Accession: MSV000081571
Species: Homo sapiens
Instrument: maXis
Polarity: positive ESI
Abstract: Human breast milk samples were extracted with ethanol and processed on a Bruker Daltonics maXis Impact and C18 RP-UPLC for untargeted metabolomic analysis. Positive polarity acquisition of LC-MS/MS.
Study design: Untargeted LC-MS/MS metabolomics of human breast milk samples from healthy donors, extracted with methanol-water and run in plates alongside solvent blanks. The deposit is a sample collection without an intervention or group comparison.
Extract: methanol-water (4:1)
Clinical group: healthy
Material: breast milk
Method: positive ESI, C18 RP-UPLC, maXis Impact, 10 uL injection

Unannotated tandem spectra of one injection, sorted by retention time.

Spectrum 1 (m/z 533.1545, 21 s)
[381.0689,4]
[363.0963,8]
[362.0959,100]
[353.0905,42]
[344.0852,8]
[332.0856,4]
[321.0483,13]
[281.0701,25]
[279.0375,9]
[272.0641,45]
[263.0585,24]
[261.0274,7]
[242.0544,5]
[200.0430,21]
[191.0376,30]
[182.0326,16]

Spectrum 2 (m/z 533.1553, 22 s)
[363.0969,8]
[363.0580,5]
[362.0963,100]
[353.0923,38]
[344.0860,12]
[332.0838,7]
[321.0489,12]
[281.0693,19]
[279.0376,11]
[272.0644,42]
[263.0588,21]
[261.0280,7]
[242.0548,4]
[200.0433,27]
[191.0377,44]
[182.0321,17]

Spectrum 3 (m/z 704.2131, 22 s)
[366.1089,7]
[365.1049,100]
[363.1006,4]
[362.0962,47]
[353.0901,7]
[325.1129,6]
[272.0650,4]
[163.0591,16]
[145.0494,6]

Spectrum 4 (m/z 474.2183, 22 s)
[163.0602,10]
[133.1036,10]
[132.1003,100]
[132.0779,7]
[115.0379,9]
[86.0964,13]

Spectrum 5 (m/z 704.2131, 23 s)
[366.1093,7]
[365.1051,100]
[363.0987,4]
[362.0961,44]
[353.0905,8]
[325.1144,6]
[272.0651,4]
[163.0591,15]
[145.0492,5]

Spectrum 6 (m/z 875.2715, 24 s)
[533.6578,6]
[533.1528,10]
[363.1003,7]
[362.0964,100]
[353.0911,5]

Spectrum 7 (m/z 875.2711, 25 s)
[533.6568,5]
[533.1524,13]
[363.1018,7]
[362.0962,100]

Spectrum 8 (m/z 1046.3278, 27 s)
[534.1618,6]
[533.6544,19]
[533.1546,40]
[365.1066,9]
[363.1010,9]
[362.0963,100]
[343.1216,4]
[163.0594,5]

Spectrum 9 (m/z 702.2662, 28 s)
[365.1059,9]
[363.0995,7]
[362.0963,100]
[353.0905,14]
[343.1212,4]
[325.1118,15]
[281.0707,6]
[272.0645,8]
[263.0596,5]
[163.0591,31]
[145.0488,11]

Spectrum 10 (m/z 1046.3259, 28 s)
[534.1562,6]
[533.6557,18]
[533.1542,44]
[365.1068,8]
[363.0998,7]
[362.0966,100]
[325.1132,4]

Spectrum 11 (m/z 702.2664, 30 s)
[365.1048,9]
[363.0978,7]
[362.0961,100]
[353.0898,15]
[325.1130,11]
[281.0695,7]
[272.0653,8]
[263.0573,5]
[163.0591,29]
[145.0491,11]

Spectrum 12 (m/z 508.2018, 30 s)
[365.1055,13]
[167.0838,8]
[166.0847,77]
[121.0847,16]
[120.0799,100]
[91.0381,9]

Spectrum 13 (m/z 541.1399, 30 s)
[415.0543,9]
[397.0395,32]
[380.0335,8]
[379.0302,32]
[365.1060,14]
[361.0770,8]
[352.0693,9]
[331.0082,8]
[322.0268,8]
[319.0107,15]
[307.0181,7]
[295.0079,10]
[278.0013,16]
[277.0003,100]
[270.9884,8]
[234.9905,10]
[216.9773,11]
[214.0159,7]
[174.9659,10]
[165.0617,7]
[163.0600,8]
[145.0471,12]

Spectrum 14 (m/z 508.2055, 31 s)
[480.3640,6]
[417.0491,8]
[365.1046,33]
[350.1214,7]
[336.0024,6]
[279.0386,13]
[272.0635,6]
[267.0500,6]
[261.0295,8]
[247.0418,6]
[231.0195,12]
[205.0307,6]
[193.9720,8]
[179.0459,7]
[166.0838,91]
[158.9701,5]
[149.0588,8]
[138.0589,7]
[131.0455,16]
[120.0806,100]
[96.0458,6]

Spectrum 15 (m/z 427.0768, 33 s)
[280.0390,9]
[279.0378,100]
[261.0295,63]
[247.0816,4]
[237.0266,14]
[219.0161,14]
[213.0090,9]
[201.0070,5]
[195.0124,10]
[191.0414,12]
[190.0119,4]
[189.0130,8]
[185.0096,8]
[179.0214,4]
[177.0137,5]
[173.0148,5]
[170.9939,8]
[152.9875,6]
[134.9919,9]
[110.9715,4]
[98.9730,5]

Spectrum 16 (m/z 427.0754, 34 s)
[365.1016,6]
[321.0508,15]
[297.0446,7]
[281.0646,8]
[279.0385,100]
[262.0288,7]
[261.0284,58]
[237.0214,11]
[213.0092,5]
[207.0126,15]
[201.0089,7]
[195.0110,7]
[194.9921,8]
[189.0005,7]
[185.0153,9]
[179.0194,10]
[177.0066,15]
[170.9940,17]
[161.0148,10]
[158.9948,22]
[143.0013,9]
[98.9761,7]

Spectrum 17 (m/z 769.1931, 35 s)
[605.1545,6]
[604.1349,12]
[603.1559,20]
[570.6160,6]
[544.1284,6]
[485.0978,10]
[484.1054,12]
[483.1022,100]
[445.0768,7]
[437.0612,6]
[427.0754,55]
[399.0880,6]
[393.0692,15]
[366.1057,6]
[365.1072,8]
[362.0999,6]
[321.0511,55]
[307.0328,8]
[279.0378,27]
[262.0392,7]
[261.0667,6]
[261.0325,14]

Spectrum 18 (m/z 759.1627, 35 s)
[605.1447,8]
[604.1547,12]
[603.1414,49]
[512.1121,7]
[484.1135,12]
[483.1003,100]
[441.1038,6]
[437.0469,12]
[436.0549,10]
[435.0548,79]
[419.0429,18]
[418.0543,7]
[417.0484,30]
[393.0685,11]
[383.0667,6]
[381.0673,8]
[333.0574,6]
[332.0779,6]
[321.0483,62]
[279.0378,59]
[261.0246,20]
[145.0528,6]

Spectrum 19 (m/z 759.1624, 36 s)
[604.1558,15]
[603.1468,30]
[544.1041,5]
[484.0985,18]
[483.1025,100]
[437.0469,20]
[435.0593,51]
[419.0366,10]
[417.0481,37]
[393.0703,10]
[382.0203,7]
[365.1090,11]
[355.9993,6]
[353.0911,6]
[322.0434,8]
[321.0907,5]
[321.0489,84]
[280.0420,7]
[279.0394,62]
[261.0268,36]
[219.0147,7]
[98.9779,7]

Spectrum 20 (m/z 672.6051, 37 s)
[640.9888,9]
[622.0462,15]
[577.1259,8]
[552.1328,8]
[384.0465,10]
[365.1054,11]
[362.0987,100]
[354.0913,8]
[353.0911,38]
[344.0843,19]
[329.0529,8]
[321.0525,27]
[283.0583,9]
[281.0744,14]
[272.0638,40]
[263.0609,12]
[261.0273,18]
[251.0650,14]
[191.0363,22]
[182.0308,28]
[137.0149,8]
[81.0350,11]

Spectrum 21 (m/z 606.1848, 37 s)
[490.9432,9]
[435.1251,10]
[366.1034,11]
[365.1059,20]
[364.0936,11]
[363.1073,24]
[362.0959,100]
[353.0920,28]
[337.1008,9]
[329.0365,14]
[321.0566,9]
[305.0380,7]
[299.9904,8]
[281.0717,22]
[279.0430,11]
[269.0081,10]
[264.0621,27]
[263.0174,8]
[262.0328,8]
[261.0263,11]
[200.0486,11]
[193.0337,11]

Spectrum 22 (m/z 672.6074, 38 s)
[622.0299,8]
[404.0555,7]
[365.1058,6]
[363.0977,5]
[362.0978,100]
[354.0961,9]
[353.0889,25]
[348.0062,6]
[323.0761,7]
[321.0486,9]
[297.0319,5]
[281.0753,8]
[279.0362,7]
[275.0963,5]
[272.0704,21]
[263.0602,23]
[261.0261,9]
[242.0491,6]
[219.0267,5]
[200.0429,16]
[191.0353,23]
[182.0294,7]

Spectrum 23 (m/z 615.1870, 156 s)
[338.1089,16]
[337.1050,100]
[301.0714,12]

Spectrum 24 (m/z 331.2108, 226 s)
[331.2072,72]
[313.2443,7]
[311.1937,5]
[306.0564,5]
[292.8986,5]
[273.0921,7]
[271.9069,6]
[222.9738,8]
[219.0899,5]
[207.0301,5]
[205.9656,7]
[191.0239,6]
[181.9920,7]
[167.0223,12]
[166.9588,5]
[150.0634,30]
[149.0599,100]
[149.0109,8]
[136.9536,7]
[105.0335,19]
[97.9881,6]
[84.0433,6]

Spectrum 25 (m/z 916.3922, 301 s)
[862.4822,14]
[663.3973,16]
[625.3779,14]
[624.3699,21]
[598.3033,14]
[511.2942,16]
[466.2422,14]
[436.2521,29]
[422.2477,17]
[354.1742,30]
[323.1698,15]
[318.1456,18]
[280.1563,14]
[257.1201,23]
[226.1163,100]
[217.1292,18]
[211.1438,28]
[198.1225,19]
[183.1504,28]
[129.1027,17]
[115.0848,19]
[110.0704,14]

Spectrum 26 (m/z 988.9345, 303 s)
[946.5362,20]
[789.4235,18]
[697.3574,23]
[640.8896,39]
[640.3721,42]
[624.3669,37]
[607.3579,19]
[599.3085,18]
[598.2991,23]
[511.2878,25]
[507.2275,29]
[436.2543,30]
[354.1827,19]
[309.1522,20]
[252.1076,24]
[242.1506,25]
[226.1197,100]
[217.1324,25]
[211.1408,45]
[198.1202,25]
[183.1462,55]
[115.0882,21]

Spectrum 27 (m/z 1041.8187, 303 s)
[729.4216,16]
[698.3427,13]
[624.3776,15]
[566.3224,16]
[511.2834,16]
[470.2357,23]
[436.2542,23]
[422.2283,14]
[410.2407,15]
[355.1807,14]
[354.1702,14]
[339.2366,12]
[326.2153,13]
[323.1713,18]
[245.1262,19]
[226.1172,100]
[211.1444,41]
[186.0749,16]
[183.1472,40]
[169.0966,15]
[115.0861,14]
[101.0688,22]

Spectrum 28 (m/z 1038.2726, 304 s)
[636.2928,15]
[578.2971,18]
[572.2776,18]
[508.2297,19]
[437.2249,17]
[436.2537,33]
[422.2409,21]
[323.1772,21]
[318.1439,23]
[268.1640,17]
[261.1227,17]
[227.1051,20]
[226.1532,30]
[226.1168,100]
[217.1343,18]
[211.1425,69]
[198.1207,21]
[197.1253,16]
[183.1479,68]
[169.1333,23]
[136.0764,17]
[115.0895,18]

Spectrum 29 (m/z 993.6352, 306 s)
[946.5562,18]
[903.5021,20]
[640.3733,30]
[625.3679,27]
[624.3718,19]
[598.3086,27]
[527.3257,19]
[436.2514,22]
[323.1718,39]
[318.1461,23]
[243.1397,25]
[226.1565,25]
[226.1163,100]
[217.1326,41]
[212.1448,33]
[211.1436,64]
[198.1235,29]
[197.1268,20]
[183.1488,92]
[169.1296,21]
[159.0903,29]
[136.0741,18]

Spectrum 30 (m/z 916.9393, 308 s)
[873.5479,17]
[697.3707,23]
[640.3781,17]
[624.3672,22]
[583.8416,27]
[511.2846,20]
[448.2264,18]
[388.1593,17]
[354.1740,37]
[325.1862,21]
[323.1668,25]
[309.1531,25]
[245.1274,24]
[242.1486,17]
[227.1171,17]
[226.1541,17]
[226.1188,100]
[211.1429,72]
[198.1190,27]
[197.1274,21]
[183.1483,60]
[115.0857,25]

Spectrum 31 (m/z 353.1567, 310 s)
[353.1580,100]
[327.0598,6]
[295.2040,6]
[294.0998,7]
[292.8734,6]
[286.8612,6]
[279.9815,8]
[277.0790,10]
[273.9329,5]
[268.0385,5]
[267.1291,8]
[247.8827,10]
[243.9386,10]
[223.8577,7]
[220.9371,7]
[219.9561,7]
[207.0244,7]
[171.0327,8]
[149.0724,9]
[140.0699,6]
[133.9675,6]
[105.0353,6]

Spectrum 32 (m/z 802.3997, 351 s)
[802.4026,6]
[766.3708,5]
[604.3295,5]
[556.2991,10]
[448.1277,7]
[430.1089,5]
[339.2788,6]
[338.2731,36]
[337.2738,100]
[268.0611,11]
[250.0504,6]
[221.0399,10]
[220.0357,43]
[196.0226,5]

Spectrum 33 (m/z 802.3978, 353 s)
[622.0302,4]
[556.3097,4]
[338.2755,15]
[337.2727,100]
[268.0656,8]
[250.0461,7]
[221.0420,5]
[220.0372,26]

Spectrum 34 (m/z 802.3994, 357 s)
[802.3923,5]
[604.3163,6]
[587.3188,9]
[586.3220,10]
[558.3101,5]
[557.3043,23]
[556.3004,68]
[539.2976,5]
[538.2900,15]
[338.2744,22]
[337.2739,100]
[294.0732,10]
[220.0366,12]
[188.0891,6]
[170.0827,4]
[152.0701,13]
[122.0614,8]

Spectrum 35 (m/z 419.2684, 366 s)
[283.1429,8]
[266.1351,12]
[265.1311,100]
[248.1213,6]
[247.1207,63]
[229.1100,14]
[211.0991,9]

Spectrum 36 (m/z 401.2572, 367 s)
[284.1511,4]
[283.1463,11]
[267.1353,8]
[266.1351,15]
[265.1316,100]
[248.1229,6]
[247.1217,48]
[229.1102,14]
[211.1004,16]

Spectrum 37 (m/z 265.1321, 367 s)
[265.1315,100]
[248.1327,6]
[247.1196,48]
[245.0658,2]
[230.1134,2]
[229.1103,17]
[212.0999,2]
[211.0984,16]

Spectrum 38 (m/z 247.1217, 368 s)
[247.1205,100]
[229.1111,48]
[224.9949,10]
[190.9724,9]
[168.9877,10]
[162.0923,9]
[161.0085,8]
[124.0840,9]
[100.9891,11]

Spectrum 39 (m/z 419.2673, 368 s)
[283.1415,12]
[267.1322,4]
[266.1365,13]
[265.1322,100]
[247.1220,38]
[229.1105,21]
[211.1002,7]

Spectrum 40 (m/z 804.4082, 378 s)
[804.4050,9]
[618.4749,8]
[606.3337,14]
[588.3216,10]
[578.9897,7]
[559.3185,20]
[558.3217,54]
[540.2941,18]
[480.2962,8]
[463.3018,7]
[440.2487,8]
[368.1675,8]
[350.1669,7]
[340.2957,38]
[339.2903,100]
[294.0760,19]
[220.0348,22]
[189.0963,7]
[188.0883,7]
[152.0655,15]
[140.0680,12]
[126.0561,7]

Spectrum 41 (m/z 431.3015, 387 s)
[350.1958,13]
[349.1896,70]
[332.1837,8]
[331.1784,70]
[311.1754,8]
[294.6956,8]
[294.1940,34]
[293.1635,48]
[276.1555,7]
[275.1525,100]
[257.2102,15]
[257.1416,26]
[239.1307,23]
[223.0488,83]
[203.1093,42]
[191.0210,7]
[185.0333,9]
[167.0218,51]
[149.0117,32]
[131.0004,29]
[112.0280,17]
[95.0843,9]

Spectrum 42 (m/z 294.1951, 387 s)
[276.1512,12]
[275.1512,100]
[257.1424,21]
[239.1334,27]
[224.0584,7]
[223.0465,27]
[185.0415,6]
[167.0226,55]
[149.0134,51]
[134.9967,5]
[131.0011,42]
[112.9902,6]
[100.9928,4]
[98.9747,5]

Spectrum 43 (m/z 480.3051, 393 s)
[387.1344,7]
[362.0236,5]
[360.2117,6]
[348.1746,7]
[340.2892,19]
[339.2872,100]
[308.2917,6]
[275.1541,13]
[265.2519,6]
[257.1400,8]
[247.2403,10]
[223.9987,6]
[214.0823,6]
[197.0194,6]
[189.1560,6]
[187.0412,7]
[177.1582,5]
[170.9879,7]
[149.1297,9]
[109.0997,11]
[107.0839,6]
[97.1021,8]

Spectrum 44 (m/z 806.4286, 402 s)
[806.4294,11]
[783.8881,9]
[644.3617,8]
[608.3593,16]
[590.3422,10]
[561.3451,19]
[560.3344,68]
[542.3212,25]
[491.2532,9]
[484.3340,7]
[350.1491,8]
[348.1268,7]
[343.3105,12]
[342.3062,28]
[341.3033,100]
[341.2039,8]
[294.0710,23]
[282.9545,12]
[220.0401,21]
[188.0883,18]
[152.0670,12]
[134.0558,13]

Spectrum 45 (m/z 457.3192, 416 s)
[311.1739,8]
[294.1677,6]
[293.1626,56]
[277.1849,6]
[276.1554,16]
[275.1526,100]
[257.1420,27]
[239.1318,14]

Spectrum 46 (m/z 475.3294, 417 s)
[311.1738,8]
[294.1666,6]
[293.1624,44]
[276.1560,11]
[275.1526,100]
[257.1419,27]
[239.1301,14]

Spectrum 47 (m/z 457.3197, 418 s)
[311.1750,5]
[294.1644,4]
[293.1630,41]
[276.1545,10]
[275.1524,100]
[257.1411,17]
[239.1321,10]

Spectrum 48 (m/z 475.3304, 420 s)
[311.1763,5]
[294.1694,6]
[293.1629,39]
[276.1579,16]
[275.1506,100]
[257.1401,19]
[239.1323,16]

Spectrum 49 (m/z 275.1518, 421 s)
[275.1532,100]
[273.1339,3]
[258.1435,4]
[257.1447,24]
[249.0993,3]
[247.0922,2]
[240.1322,2]
[239.1308,21]
[229.0717,2]
[227.1485,2]
[220.0618,2]
[205.0687,2]
[200.0064,2]
[199.0665,3]
[197.1298,2]
[194.9120,2]
[168.0276,2]
[159.0488,2]
[154.9388,2]
[128.9956,2]
[119.0482,2]
[104.9958,2]

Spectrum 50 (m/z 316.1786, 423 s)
[311.1720,14]
[309.1242,5]
[294.1675,14]
[293.1642,86]
[279.1562,7]
[277.1535,5]
[276.1600,14]
[275.1522,100]
[271.0907,7]
[257.1420,44]
[251.0692,7]
[240.1306,7]
[239.1286,24]
[239.0593,6]
[203.1480,7]
[203.0759,6]
[149.0576,31]
[128.9649,5]
[123.1150,6]
[119.0877,7]
[105.0318,21]
[95.0503,8]

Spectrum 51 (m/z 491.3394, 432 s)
[377.2078,7]
[321.1956,8]
[304.1830,10]
[303.1849,14]
[302.1735,11]
[301.1674,100]
[285.2465,5]
[285.1737,6]
[284.1577,6]
[283.1604,46]
[265.1443,32]
[251.0322,6]
[191.0331,6]
[187.0147,5]
[182.0300,9]
[164.9881,5]
[163.0251,5]
[146.9874,5]
[121.0073,6]
[116.9967,5]
[110.0736,6]
[81.0684,6]

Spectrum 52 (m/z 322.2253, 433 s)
[307.1824,6]
[305.1855,4]
[304.1887,19]
[303.1829,100]
[301.1674,5]
[285.2405,9]
[285.1740,54]
[268.1772,5]
[267.1623,19]
[242.0649,5]
[223.0473,36]
[189.0158,4]
[185.0319,6]
[167.0231,39]
[149.0101,30]
[130.9980,12]
[123.1205,5]
[112.0293,5]
[109.0988,6]
[103.0267,5]
[100.9939,9]
[98.9711,7]

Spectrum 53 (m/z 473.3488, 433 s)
[378.2240,12]
[377.2190,49]
[360.2135,9]
[359.2067,55]
[341.1975,7]
[322.7315,16]
[322.2257,41]
[321.1966,23]
[304.1842,11]
[303.1834,100]
[285.2417,15]
[285.1723,27]
[267.1636,17]
[226.1290,8]
[223.0478,76]
[217.1257,51]
[211.2041,7]
[167.0204,39]
[149.0110,23]
[131.0031,18]
[121.0322,5]
[112.0254,12]

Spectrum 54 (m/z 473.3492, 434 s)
[473.3440,6]
[378.2200,7]
[377.2185,35]
[359.2109,57]
[341.2003,9]
[339.2085,6]
[322.7253,13]
[322.2273,16]
[321.1910,25]
[304.1889,22]
[303.1845,100]
[285.2433,11]
[285.1741,25]
[267.1635,18]
[226.1360,11]
[223.0476,57]
[217.1254,43]
[167.0217,29]
[149.0106,33]
[130.9989,25]
[112.0249,15]
[109.1031,12]

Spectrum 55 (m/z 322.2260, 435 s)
[305.2086,7]
[304.1898,8]
[303.1853,100]
[301.1776,6]
[299.7383,6]
[286.1747,12]
[285.2453,23]
[285.1729,30]
[283.1557,11]
[279.0922,7]
[267.1629,38]
[265.1484,6]
[241.0370,8]
[239.1315,6]
[234.0072,6]
[229.0624,6]
[223.0482,12]
[167.0194,39]
[149.0142,24]
[134.9970,7]
[130.9987,19]
[112.9897,9]

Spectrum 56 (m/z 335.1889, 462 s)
[335.1892,100]
[333.1591,7]
[318.1870,14]
[317.1794,98]
[281.0928,8]
[245.1122,8]
[227.0523,7]
[213.0380,7]
[203.0216,14]
[201.0072,9]
[197.0098,7]
[189.0070,11]
[185.0085,7]
[183.0081,13]
[174.9875,10]
[169.0113,7]
[168.9918,9]
[167.0199,15]
[163.0074,12]
[158.9938,8]
[149.0072,14]
[143.0075,8]

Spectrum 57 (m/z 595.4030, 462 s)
[336.1924,19]
[335.1895,100]
[318.1812,16]
[317.1789,65]

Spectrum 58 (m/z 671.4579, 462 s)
[671.4498,5]
[668.4045,5]
[393.2328,8]
[356.2125,4]
[355.2135,11]
[338.2130,9]
[337.2045,38]
[336.1892,22]
[335.1900,100]
[319.1923,18]
[318.1850,10]
[317.1783,77]

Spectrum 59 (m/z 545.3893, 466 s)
[337.2019,7]
[336.1927,13]
[335.1905,100]
[318.1811,24]
[317.1785,63]

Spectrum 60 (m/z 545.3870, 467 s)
[337.1962,8]
[336.1951,20]
[335.1876,100]
[319.1778,4]
[318.1763,13]
[317.2752,4]
[317.1788,71]

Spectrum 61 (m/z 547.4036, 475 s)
[455.9853,4]
[385.2748,8]
[331.2397,5]
[331.1956,6]
[330.2066,16]
[329.1997,71]
[313.2727,6]
[311.1899,100]
[310.9733,4]
[294.1825,7]
[293.1795,13]
[258.9993,6]
[234.1066,5]
[231.1560,4]
[205.0171,4]
[152.9629,4]

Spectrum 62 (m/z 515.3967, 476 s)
[405.2584,23]
[388.2474,14]
[387.2426,56]
[350.7591,26]
[350.2572,43]
[349.2207,6]
[332.2167,16]
[331.2148,100]
[314.2068,5]
[313.2722,12]
[313.2063,29]
[295.1945,38]
[240.1550,6]
[231.1454,37]
[223.0501,65]
[185.1217,5]
[167.0212,11]
[149.0123,23]
[130.9992,17]
[121.0329,11]
[112.0275,26]
[95.0834,8]

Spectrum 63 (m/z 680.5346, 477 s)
[354.2693,8]
[353.2665,100]
[350.7593,11]
[350.2573,28]
[231.1426,8]
